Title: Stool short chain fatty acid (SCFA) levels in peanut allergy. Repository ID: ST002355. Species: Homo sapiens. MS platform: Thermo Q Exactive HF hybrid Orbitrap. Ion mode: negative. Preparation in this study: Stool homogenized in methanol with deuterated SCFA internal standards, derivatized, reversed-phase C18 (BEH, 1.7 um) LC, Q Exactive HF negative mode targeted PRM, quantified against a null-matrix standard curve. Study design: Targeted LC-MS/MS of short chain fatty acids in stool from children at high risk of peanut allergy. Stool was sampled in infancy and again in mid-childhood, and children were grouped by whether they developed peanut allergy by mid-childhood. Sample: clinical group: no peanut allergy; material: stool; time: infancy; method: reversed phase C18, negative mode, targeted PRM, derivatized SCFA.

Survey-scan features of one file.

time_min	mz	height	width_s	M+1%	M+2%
9.15	259.1181	5.7e3	3	-	-
9.16	460.0854	7.6e3	21	-	-
9.16	151.0387	1.6e4	21	-	-
9.16	280.9376	7.4e3	6	-	-
9.17	299.1315	8.2e3	7	-	-
9.17	397.0775	7.3e3	19	-	-
9.17	310.1557	6.7e3	4	-	-
9.17	352.9115	6.2e3	6	-	-
9.17	247.8894	5.9e3	10	-	-
9.17	152.0340	1.1e4	5	-	-
9.18	426.8472	7.5e3	2	-	-
9.18	184.0070	7.2e3	2	-	-
9.18	203.0553	6.6e3	2	-	-
9.18	224.9119	6.2e3	6	-	-
9.18	153.8672	6.2e3	3	-	-
9.18	237.1004	5.7e3	2	-	-
9.18	301.0709	1.9e4	3	-	-
9.18	265.8503	1.8e4	64	-	-
9.18	356.1248	8.0e3	5	-	-
9.18	337.8884	6.6e3	5	-	-
9.18	189.9200	6.5e3	2	-	-
9.18	162.0184	6.2e3	1	-	-
9.18	201.0758	5.8e3	2	-	-
9.19	344.1247	6.4e3	3	-	-
9.19	215.0089	1.9e4	1	-	-
9.19	274.0774	1.5e4	2	-	-
9.19	255.8214	1.3e4	59	-	-
9.19	168.0290	7.0e3	6	-	-
9.19	362.9018	5.7e3	4	-	-
9.20	375.0858	8.5e3	2	-	-
9.20	390.9009	6.1e3	2	-	-
9.20	261.8503	1.5e4	59	-	-
9.20	407.0967	1.4e4	2	-	-
9.20	209.0843	1.4e4	5	-	-
9.20	228.0951	6.5e3	1	-	-
9.21	255.1231	1.1e4	6	-	-
9.21	402.1049	7.1e3	3	-	-
9.21	346.0457	1.3e4	4	-	-
9.21	265.1473	1.1e4	29	-	-
9.21	154.9892	1.0e4	10	-	-
9.21	428.1133	8.6e3	13	-	-
9.21	356.9401	6.4e3	3	-	-
9.22	335.1469	2.1e4	3	-	-
9.22	492.1438	1.8e4	2	-	-
9.22	376.9032	1.6e4	68	-	-
9.22	285.1701	1.0e4	2	-	-
9.22	223.9011	9.2e3	3	-	-
9.22	437.8476	7.7e3	5	-	-
9.22	237.9555	7.1e3	2	-	-
9.22	310.1609	1.3e4	2	-	-
9.22	488.0801	1.0e4	22	-	-
9.22	491.0857	8.1e3	4	-	-
9.23	421.0801	1.2e4	3	-	-
9.23	208.9336	2.1e4	77	-	-
9.23	174.9968	1.2e4	2	-	-
9.24	325.0860	2.1e4	5	-	-
9.24	415.0726	1.9e4	5	-	-
9.24	358.8602	1.2e4	27	-	-
9.24	159.9805	1.2e4	5	-	-
9.24	209.9344	1.1e4	9	-	-
9.25	332.9212	2.2e4	5	-	-
9.25	353.1422	2.2e4	10	-	-
9.25	489.3148	2.0e4	4	-	-
9.25	297.1161	2.0e4	5	-	-
9.25	457.0634	1.6e4	5	-	-
9.26	282.9356	2.1e4	5	-	-
9.26	448.0408	2.0e4	5	-	-
9.26	284.1308	1.9e4	4	-	-
9.26	283.0490	1.7e4	3	-	-
9.26	391.8960	1.7e4	4	-	-
9.26	345.0849	1.6e4	4	-	-
9.26	417.1114	1.6e4	5	-	-
9.26	362.0895	1.3e4	2	-	-
9.26	375.1177	1.2e4	3	-	-
9.26	384.8838	1.2e4	3	-	-
9.27	327.0839	2.2e4	4	-	-
9.27	341.1598	2.2e4	5	-	-
9.27	335.8904	2.0e4	21	-	-
9.27	174.9135	1.6e4	12	-	-
9.27	314.8734	1.6e4	2	-	-
9.27	321.1758	1.5e4	3	-	-
9.27	308.0593	1.4e4	5	-	-
9.27	252.9960	1.3e4	12	-	-
9.27	345.0563	1.3e4	5	-	-
9.27	285.1389	1.2e4	4	-	-
9.27	386.0879	9.5e3	3	-	-
9.27	343.0584	1.8e4	4	-	-
9.27	246.9643	1.6e4	3	-	-
9.27	160.9141	1.6e4	16	-	-
9.27	438.8731	1.6e4	11	-	-
9.27	182.8989	1.5e4	14	-	-
9.27	279.0843	1.4e4	5	-	-
9.27	229.1646	1.1e4	3	-	-
9.27	181.9365	9.5e3	8	-	-
9.28	257.1023	1.8e4	2	-	-
9.28	174.9959	1.7e4	15	-	-
9.28	190.9462	1.3e4	8	-	-
9.28	395.1292	1.2e4	4	-	-
9.28	400.9087	1.1e4	7	-	-
9.28	224.7284	9.4e3	2	-	-
9.28	405.2638	2.0e4	2	-	-
9.28	358.1406	1.2e4	8	-	-
9.28	235.9900	7.9e3	6	-	-
9.28	152.0340	1.2e4	8	-	-
9.28	154.9892	1.1e4	7	-	-
9.28	343.0419	1.1e4	2	-	-
9.28	190.9035	9.9e3	2	-	-
9.28	393.8930	9.5e3	3	-	-
9.29	168.0290	1.5e4	15	-	-
9.29	255.1232	9.3e3	11	-	-
9.29	288.9528	8.8e3	12	-	-
9.29	310.1555	8.0e3	2	-	-
9.29	244.8877	6.9e3	2	-	-
9.29	181.9460	1.6e4	15	-	-
9.29	242.8742	1.2e4	2	-	-
9.29	325.8614	9.1e3	12	-	-
9.29	392.8690	8.9e3	2	-	-
9.29	307.8898	8.3e3	13	-	-
9.29	310.1632	7.5e3	1	-	-
9.30	181.0150	1.0e4	3	-	-
9.30	223.9012	8.5e3	11	-	-
9.30	275.9054	7.9e3	2	-	-
9.30	243.9555	7.5e3	3	-	-
9.30	320.8704	6.0e3	2	-	-
9.30	297.2426	2.0e4	5	-	-
9.30	410.1613	8.8e3	3	-	-
9.30	174.0008	8.3e3	11	-	-
9.30	191.0702	7.1e3	2	-	-
9.31	391.8961	1.1e4	13	-	-
9.31	201.1486	8.9e3	4	-	-
9.31	352.9114	7.7e3	3	-	-
9.31	219.9492	7.6e3	12	-	-
9.31	356.9233	7.2e3	9	-	-
9.31	182.9875	6.9e3	4	-	-
9.31	403.8775	6.4e3	5	-	-
9.31	156.0653	6.3e3	8	-	-
9.31	187.9407	7.8e3	12	-	-
9.31	292.9864	7.6e3	9	-	-
9.32	203.0553	6.3e3	5	-	-
9.32	208.0606	1.2e4	14	-	-
9.32	383.1106	1.1e4	3	-	-
9.32	189.9200	8.8e3	4	-	-
9.32	426.8472	7.2e3	2	-	-
9.32	244.9847	6.0e3	2	-	-
9.33	274.0773	1.8e4	3	-	-
9.33	199.8985	1.1e4	14	-	-
9.33	316.9054	7.9e3	11	-	-
9.33	265.8503	1.7e4	15	-	-
9.33	255.8214	1.3e4	12	-	-
9.33	332.9941	6.4e3	1	-	-
9.33	164.0453	6.3e3	4	-	-
9.33	389.8910	5.9e3	2	-	-
9.33	297.0607	1.9e4	9	-	-
9.33	273.1703	1.6e4	3	-	-
9.33	361.2015	1.5e4	4	-	-
9.33	150.9456	9.3e3	13	-	-
9.33	314.9234	7.0e3	10	-	-
9.33	437.8476	6.4e3	3	-	-
9.33	425.1246	5.8e3	4	-	-
9.34	283.0851	1.0e4	13	-	-
9.34	162.9112	7.5e3	6	-	-
9.34	424.9107	6.2e3	7	-	-
9.34	310.8614	5.9e3	3	-	-
9.34	469.2256	1.3e4	2	-	-
9.34	165.8931	1.1e4	12	-	-
9.35	271.1546	1.8e4	4	-	-
9.35	397.0775	9.2e3	12	-	-
9.35	388.8906	9.1e3	12	-	-
9.35	169.8325	8.6e3	9	-	-
9.35	345.9010	7.8e3	11	-	-
9.35	417.0814	6.8e3	4	-	-
9.35	430.9274	6.4e3	7	-	-
9.35	371.1890	6.3e3	3	-	-
9.35	181.0155	8.9e3	4	-	-
9.35	171.1015	6.1e3	5	-	-
9.36	215.9293	1.1e4	3	-	-
9.36	323.1681	7.9e3	12	-	-
9.36	170.8320	7.7e3	10	-	-
9.36	160.8407	7.2e3	10	-	-
9.36	218.9694	6.3e3	7	-	-
9.36	209.9203	6.2e3	4	-	-
9.36	488.0802	9.2e3	13	-	-
9.36	265.9100	6.5e3	6	-	-
9.36	385.9382	6.4e3	5	-	-
9.37	209.8328	1.6e4	12	-	-
9.37	290.9027	7.5e3	4	-	-
9.37	339.9085	7.4e3	5	-	-
9.37	157.0857	6.5e3	2	-	-
9.37	390.9007	5.9e3	5	-	-
9.37	217.9273	1.3e4	3	-	-
9.38	235.8614	7.9e3	11	-	-
9.38	314.1683	6.5e3	4	-	-
9.38	362.9018	6.0e3	9	-	-
9.38	316.8867	5.9e3	7	-	-
9.38	369.8601	5.8e3	4	-	-
9.38	274.9597	5.7e3	5	-	-
9.38	342.2125	1.3e4	5	-	-
9.38	375.8771	1.3e4	15	-	-
9.38	493.1483	1.1e4	2	-	-
9.38	247.9230	1.1e4	12	-	-
